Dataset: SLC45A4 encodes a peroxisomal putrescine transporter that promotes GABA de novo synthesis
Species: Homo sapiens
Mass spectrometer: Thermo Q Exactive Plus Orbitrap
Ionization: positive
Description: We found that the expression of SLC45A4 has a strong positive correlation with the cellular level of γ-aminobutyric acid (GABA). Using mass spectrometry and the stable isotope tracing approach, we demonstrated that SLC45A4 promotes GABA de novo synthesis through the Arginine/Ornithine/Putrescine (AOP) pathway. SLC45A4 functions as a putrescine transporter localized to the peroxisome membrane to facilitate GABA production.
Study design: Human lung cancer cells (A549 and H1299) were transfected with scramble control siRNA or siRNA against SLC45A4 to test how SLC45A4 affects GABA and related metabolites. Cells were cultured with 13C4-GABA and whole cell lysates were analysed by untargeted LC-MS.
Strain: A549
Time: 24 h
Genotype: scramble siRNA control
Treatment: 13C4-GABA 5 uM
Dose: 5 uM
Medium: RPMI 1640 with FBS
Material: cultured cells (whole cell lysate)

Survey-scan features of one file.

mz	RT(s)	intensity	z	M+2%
168.123	386	1.8e5	-	-
134.117	386	1.1e5	-	-
226.180	386	7.1e4	-	-
452.917	386	6.6e4	-	-
96.045	386	4.8e4	-	-
113.071	386	4.3e4	-	-
168.102	386	3.8e4	-	-
292.284	386	3.2e4	-	-
194.117	387	9.3e4	-	-
444.379	387	5.7e4	-	-
244.190	387	5.5e4	-	-
264.253	387	5.2e4	-	-
310.222	387	4.5e4	-	-
164.078	387	3.6e4	-	-
307.062	387	3.1e4	-	-
106.086	387	1.7e5	-	-
90.092	387	9.5e4	-	-
212.149	387	9.3e4	-	-
146.980	387	8.4e4	-	-
339.017	387	7.5e4	-	-
282.013	387	7.0e4	-	-
168.052	387	5.9e4	-	-
431.383	387	5.5e4	-	-
256.154	387	4.3e4	-	-
159.970	387	4.3e4	-	-
245.042	387	4.1e4	-	-
183.032	387	4.0e4	-	-
206.138	387	3.2e4	-	-
122.081	387	2.7e5	-	-
281.029	387	7.1e4	-	-
105.034	387	4.5e4	-	-
255.980	387	4.2e4	-	-
98.072	387	3.9e4	-	-
325.019	387	3.3e4	-	-
146.117	388	2.7e5	-	-
360.180	388	2.5e5	1	-
238.201	388	1.3e5	-	-
322.185	388	1.0e5	-	-
436.941	388	6.9e4	-	-
117.066	388	6.1e4	-	-
192.138	388	4.8e4	-	-
399.250	388	3.8e4	-	-
101.060	388	3.8e4	-	-
200.128	388	3.7e4	-	-
76.076	388	3.6e4	-	-
388.341	388	3.6e4	-	-
256.964	388	3.5e4	-	-
184.003	388	3.4e4	-	-
196.154	388	1.6e5	-	-
228.195	388	1.4e5	-	-
388.211	388	1.3e5	1	-
149.059	388	1.2e5	-	-
284.185	388	1.0e5	-	-
121.067	388	9.8e4	-	-
79.044	388	8.8e4	-	-
323.039	388	6.8e4	-	-
334.921	388	5.9e4	-	-
89.079	388	5.4e4	-	-
150.112	388	5.4e4	-	-
240.130	388	4.9e4	-	-
208.075	388	4.5e4	-	-
102.059	388	4.5e4	-	-
299.970	388	4.4e4	-	-
239.018	388	4.4e4	-	-
145.133	388	3.8e4	-	-
340.996	388	3.6e4	-	-
336.310	388	3.6e4	-	-
146.081	388	3.5e4	-	-
191.128	388	3.3e4	-	-
251.185	389	2.7e5	1	-
144.982	389	1.9e5	-	-
297.990	389	1.7e5	-	-
178.122	389	1.3e5	-	-
419.274	389	9.7e4	-	-
239.148	389	5.1e4	-	-
207.159	389	4.9e4	-	-
436.341	389	3.8e4	-	-
232.169	389	3.1e4	-	-
332.148	389	1.3e5	1	-
308.279	389	1.0e5	-	-
103.043	389	8.9e4	-	-
119.073	389	8.8e4	-	-
74.061	389	5.9e4	-	-
139.050	389	5.1e4	-	-
156.138	389	4.8e4	-	-
124.076	389	4.2e4	-	-
117.091	389	4.1e4	-	-
298.107	389	3.6e4	-	-
224.128	389	3.5e4	-	-
194.146	389	3.3e4	-	-
169.133	389	3.3e4	-	-
374.105	389	3.1e4	-	-
200.893	389	7.5e4	-	-
264.975	389	6.3e4	-	-
226.072	389	5.7e4	-	-
256.175	389	5.5e4	-	-
327.007	389	5.3e4	-	-
165.965	389	4.8e4	-	-
122.096	389	4.0e4	-	-
97.992	389	3.8e4	-	-
112.979	389	3.3e4	-	-
178.881	389	3.2e4	-	-
207.078	389	3.1e4	-	-
237.944	389	3.1e4	-	-
338.965	390	1.1e5	-	-
318.947	390	8.2e4	-	-
322.989	390	6.5e4	-	-
202.180	390	5.0e4	-	-
266.865	390	4.3e4	-	-
401.206	390	4.3e4	-	-
379.991	390	3.8e4	-	-
360.957	390	1.6e5	-	-
183.011	390	4.8e4	-	-
364.016	390	3.9e4	-	-
110.060	390	3.5e4	-	-
184.920	390	1.9e5	-	-
198.989	390	1.8e5	-	-
420.969	390	8.8e4	-	-
290.883	390	5.0e4	-	-
486.995	390	3.6e4	-	-
346.978	390	3.2e4	-	-
129.139	391	2.6e5	-	-
218.943	391	1.5e5	-	-
250.891	391	1.5e5	-	-
442.960	391	1.2e5	-	-
146.925	391	1.1e5	-	-
404.992	391	6.6e4	-	-
312.891	391	6.4e4	-	-
334.873	391	6.2e4	-	-
80.954	391	3.4e4	-	-
72.081	391	1.3e5	-	-
239.088	391	9.8e4	-	-
162.907	391	9.2e4	-	-
286.941	391	8.1e4	-	-
240.975	391	7.9e4	-	-
310.912	391	4.8e4	-	-
264.985	391	4.4e4	-	-
122.945	391	3.9e4	-	-
89.108	391	2.2e5	-	-
266.922	391	2.0e5	-	-
157.083	391	1.9e5	-	-
226.930	391	1.5e5	-	-
122.964	391	1.4e5	-	-
358.918	391	1.1e5	-	-
239.977	391	1.1e5	-	-
281.951	391	1.1e5	-	-
274.935	391	1.0e5	-	-
252.928	391	1.0e5	-	-
402.881	391	9.7e4	-	-
526.882	391	8.2e4	-	-
408.937	391	7.6e4	-	-
300.945	391	7.5e4	-	-
129.052	391	5.3e4	-	-
380.899	392	2.0e5	-	-
450.948	392	1.5e5	-	-
400.902	392	1.4e5	-	-
165.000	392	1.4e5	-	-
313.234	392	1.3e5	-	-
422.884	392	1.2e5	-	-
462.902	392	1.2e5	-	-
438.941	392	1.0e5	-	-
212.935	392	1.0e5	-	-
366.138	392	8.6e4	-	-
266.974	392	7.9e4	-	-
315.177	392	5.8e4	-	-
241.973	392	4.5e4	-	-
249.001	392	2.4e5	-	-
270.956	392	2.2e5	-	-
378.920	392	2.1e5	-	-
522.923	392	1.7e5	-	-
524.903	392	1.2e5	-	-
282.949	392	1.1e5	-	-
478.323	392	9.6e4	-	-
340.881	392	9.4e4	-	-
356.912	392	9.3e4	-	-
484.884	392	8.8e4	-	-
638.914	392	8.1e4	-	-
246.036	392	2.7e5	-	-
532.950	392	2.5e5	-	-
466.979	392	1.8e5	-	-
438.916	392	1.6e5	-	-
187.119	392	1.3e5	-	-
424.282	392	1.2e5	-	-
564.908	392	1.1e5	-	-
554.942	392	1.1e5	-	-
708.909	392	9.9e4	-	-
363.954	392	9.6e4	-	-
238.098	392	9.5e4	-	-
250.177	392	8.9e4	-	-
652.843	392	6.7e4	-	-
614.953	392	2.7e5	-	-
460.923	392	2.7e5	-	-
390.936	392	2.4e5	-	-
328.039	392	2.1e5	-	-
486.289	392	2.0e5	-	-
492.906	392	2.0e5	-	-
646.910	392	1.7e5	-	-
626.908	392	1.7e5	-	-
408.308	392	1.4e5	-	-
482.905	392	1.4e5	-	-
500.305	392	1.4e5	-	-
586.889	392	1.4e5	-	-
668.892	392	1.2e5	-	-
323.002	392	1.2e5	-	-
481.915	392	1.1e5	-	-
216.116	392	9.9e4	-	-
187.077	392	9.9e4	-	-
628.885	392	9.3e4	-	-
393.297	392	8.8e4	-	-
333.955	392	7.5e4	-	-
576.016	392	6.6e4	-	-
542.927	393	2.7e5	-	-
345.987	393	2.5e5	-	-
788.933	393	2.1e5	-	-
779.916	393	2.1e5	-	-
551.936	393	1.8e5	-	-
810.914	393	1.6e5	-	-
509.992	393	1.5e5	-	-
304.007	393	1.5e5	-	-
870.936	393	1.4e5	-	-
413.265	393	1.3e5	-	-
413.007	393	1.3e5	-	-
674.941	393	1.3e5	-	-
504.887	393	1.1e5	-	-
670.943	393	1.1e5	-	-
193.131	393	1.0e5	-	-
465.206	393	7.6e4	-	-
686.433	393	2.2e5	-	-
728.913	393	2.0e5	-	-
615.910	393	2.0e5	-	-
697.912	393	1.9e5	-	-
510.936	393	1.7e5	-	-
739.416	393	1.0e5	-	-
739.905	393	1.0e5	-	-
546.955	393	9.1e4	-	-
368.950	393	7.9e4	-	-
820.916	393	2.7e5	-	-
861.918	393	2.3e5	-	-
727.435	393	2.0e5	-	-
568.975	393	1.8e5	-	-
778.959	393	1.8e5	-	-
574.909	393	1.7e5	-	-
240.999	393	1.2e5	-	-
604.921	393	1.2e5	-	-
556.992	393	1.1e5	-	-
762.981	393	1.1e5	-	-
189.969	393	1.1e5	-	-
791.896	393	9.7e4	-	-
636.943	393	8.7e4	-	-
872.913	393	8.4e4	-	-
645.433	394	2.3e5	2	-
809.438	394	2.0e5	2	-
187.075	394	1.9e5	-	-
656.912	394	1.9e5	-	-
533.908	394	1.9e5	-	-
660.962	394	1.8e5	-	-
943.921	394	1.7e5	-	-
498.955	394	1.7e5	-	-
781.967	394	1.6e5	-	-
850.438	394	1.6e5	-	-
494.014	394	1.6e5	-	-
786.984	394	1.5e5	-	-
832.897	394	1.4e5	-	-
535.958	394	1.4e5	-	-
740.965	394	1.3e5	-	-
107.967	394	1.2e5	-	-
569.967	394	1.2e5	-	-
605.981	394	2.3e5	-	-
666.944	394	1.5e5	-	-
912.952	394	1.4e5	-	-
699.964	394	1.3e5	-	-
952.938	394	1.2e5	-	-
681.938	394	7.2e4	-	-
105.026	394	2.7e5	-	-
902.919	394	2.1e5	-	-
768.436	394	1.6e5	-	-
528.478	394	1.6e5	-	-
787.957	394	1.6e5	-	-
617.961	394	1.3e5	-	-
891.440	394	1.3e5	2	-
541.950	394	1.3e5	-	-
984.921	394	1.1e5	-	-
554.998	394	1.1e5	-	-
163.132	394	1.0e5	-	-
604.432	394	8.1e4	-	-
575.975	395	1.8e5	-	-
727.934	395	1.5e5	-	-
449.981	395	1.4e5	-	-
932.444	395	1.1e5	-	-
573.463	395	1.1e5	-	-
383.143	395	1.1e5	-	-
860.960	395	1.0e5	-	-
612.983	395	2.6e5	-	-
680.989	395	2.4e5	-	-
268.857	395	2.2e5	-	-
728.985	395	1.8e5	-	-
469.447	395	1.2e5	-	-
561.483	395	2.9e5	-	-
826.979	395	2.6e5	-	-
908.981	395	1.9e5	-	-
458.969	395	1.9e5	-	-
713.507	395	1.7e5	-	-
797.958	395	1.5e5	-	-
580.972	396	2.5e5	-	-
518.014	396	2.2e5	-	-
748.003	396	1.7e5	-	-
338.989	396	1.6e5	-	-
682.019	396	1.5e5	-	-
694.986	396	1.2e5	-	-
565.482	396	1.2e5	-	-
105.061	396	1.1e5	-	-
739.020	396	1.1e5	-	-
227.125	396	2.7e5	-	-
354.008	396	2.4e5	-	-
982.973	396	2.2e5	-	-
643.485	396	2.1e5	-	-
190.002	396	2.0e5	-	-
748.946	396	1.5e5	-	-
75.062	396	1.4e5	-	-
918.011	396	1.3e5	-	-
584.941	396	1.2e5	-	-
436.011	396	2.8e5	-	-
937.501	396	2.7e5	-	-
877.012	396	2.6e5	-	-
929.992	396	2.4e5	-	-
766.488	396	2.2e5	-	-
631.504	396	2.2e5	-	-
715.956	396	2.0e5	-	-
569.493	396	1.9e5	-	-
789.948	396	1.8e5	-	-
591.995	396	1.6e5	-	-
756.954	396	1.4e5	-	-
205.086	396	1.3e5	-	-
81.045	396	1.2e5	-	-
925.520	396	2.3e5	-	-
271.972	396	1.8e5	-	-
941.972	396	1.5e5	-	-
810.986	396	1.2e5	-	-
404.973	396	1.2e5	-	-
84.045	396	1.2e5	-	-
127.086	396	8.2e4	-	-
888.991	397	2.6e5	-	-
528.491	397	2.4e5	-	-
897.001	397	2.2e5	-	-
884.520	397	2.8e5	-	-
934.964	397	2.6e5	-	-
502.971	397	2.6e5	-	-
990.483	397	2.5e5	-	-
859.970	397	2.2e5	-	-
900.971	397	2.1e5	-	-
877.511	397	1.6e5	-	-
132.003	397	1.5e5	-	-
754.508	397	1.4e5	-	-
204.994	397	1.2e5	-	-
725.988	397	1.2e5	-	-
920.462	397	3.0e5	-	-
590.001	397	2.4e5	-	-
672.505	397	1.8e5	-	-
135.003	397	1.3e5	-	-
350.791	397	1.1e5	-	-
836.009	398	2.1e5	2	-
927.024	398	1.9e5	-	-
966.521	398	1.7e5	-	-
123.003	398	2.1e5	-	-
556.510	398	2.1e5	-	-
795.510	398	1.8e5	-	-
244.954	398	1.7e5	-	-
807.490	398	1.6e5	-	-
193.130	398	1.3e5	-	-
919.007	398	1.2e5	-	-
473.999	398	1.2e5	-	-
420.993	398	1.2e5	-	-
204.967	398	9.1e4	-	-
564.980	398	2.8e5	-	-
744.976	398	2.8e5	-	-
721.016	398	2.4e5	-	-
830.004	398	1.9e5	-	-
837.001	398	1.9e5	-	-
502.995	398	1.8e5	-	-
978.504	398	1.8e5	2	-
745.610	398	1.6e5	-	-
781.968	398	1.6e5	-	-
769.985	398	1.5e5	-	-
478.979	398	1.3e5	-	-
852.962	399	2.6e5	-	-
646.983	399	2.4e5	-	-
993.007	399	2.2e5	-	-
707.988	399	1.0e5	-	-
657.017	399	1.8e5	-	-
666.944	399	1.7e5	-	-
643.985	399	1.6e5	-	-
758.005	399	1.5e5	-	-
283.014	399	1.0e5	-	-
206.146	399	7.8e4	-	-
271.980	399	1.7e5	-	-
674.955	399	1.7e5	-	-
105.022	399	1.2e5	-	-
532.462	399	1.1e5	-	-
527.975	400	2.9e5	-	-
704.979	400	2.8e5	-	-
